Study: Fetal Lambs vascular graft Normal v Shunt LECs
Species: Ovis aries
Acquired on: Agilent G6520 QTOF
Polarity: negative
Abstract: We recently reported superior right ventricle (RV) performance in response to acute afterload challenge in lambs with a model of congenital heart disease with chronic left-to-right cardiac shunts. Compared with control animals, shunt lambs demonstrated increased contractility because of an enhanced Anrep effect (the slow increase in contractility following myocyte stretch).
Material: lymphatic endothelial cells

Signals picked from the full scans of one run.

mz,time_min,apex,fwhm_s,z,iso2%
280.234,32.91,1.5e3,9,-,-
252.901,32.91,1.4e3,13,-,-
866.005,32.94,1.5e3,214,-,-
196.877,32.99,1.7e3,16,-,-
304.986,33.01,1.4e3,16,-,-
235.002,33.02,2.9e3,12,-,-
247.061,33.02,1.5e3,11,-,-
235.034,33.06,2.4e3,10,-,-
256.236,33.11,2.3e3,114,-,-
605.997,33.11,1.7e3,82,-,-
276.947,33.12,1.7e3,129,-,-
121.038,33.12,1.6e3,6,-,-
235.015,33.14,3.2e3,9,-,-
410.857,33.16,1.7e3,7,1,-
256.898,33.17,1.7e3,38,-,-
302.988,33.19,2.2e3,205,-,-
436.860,33.19,1.5e3,54,-,-
706.994,33.21,1.6e3,323,-,-
252.903,33.26,1.5e3,134,-,-
121.035,33.29,1.3e3,30,-,-
201.113,33.32,1.4e3,66,-,-
194.879,33.39,2.4e3,177,-,-
291.199,33.44,1.6e3,50,-,-
235.180,33.44,1.5e3,32,-,-
182.963,33.49,1.4e3,76,-,-
412.837,33.56,1.3e3,41,-,-
408.860,33.59,1.5e3,67,-,-
227.202,33.61,1.6e3,11,-,-
325.188,33.62,1.4e3,13,-,-
294.902,33.64,1.5e3,34,-,-
227.199,33.66,1.8e3,21,-,-
247.060,33.69,1.5e3,28,-,-
311.168,33.74,1.8e3,35,-,-
302.985,33.74,1.7e3,5,-,-
438.853,33.79,1.4e3,32,-,-
304.987,33.84,1.5e3,71,-,-
228.933,33.86,1.7e3,97,-,-
235.013,33.87,3.0e3,10,-,-
192.883,33.97,1.9e3,127,-,-
193.034,34.01,1.6e3,17,-,-
284.265,34.01,1.5e3,18,-,-
311.169,34.09,1.6e3,20,-,-
256.900,34.11,1.4e3,45,-,-
276.944,34.11,1.3e3,5,-,-
192.993,34.19,2.2e3,22,-,-
235.004,34.29,3.4e3,23,-,-
192.993,34.31,2.2e3,11,-,-
279.234,34.39,4.3e3,8,-,-
276.947,34.41,1.6e3,45,-,-
866.006,34.42,1.6e3,90,-,-
121.034,34.46,1.4e3,47,-,-
228.935,34.47,1.4e3,25,-,-
256.237,34.56,2.2e3,23,-,-
216.924,34.56,1.6e3,119,-,-
244.963,34.67,3.1e3,14,-,-
193.031,34.69,1.7e3,22,-,-
235.003,34.82,3.3e3,13,-,-
311.169,34.82,1.8e3,44,-,-
247.059,34.82,1.6e3,44,-,-
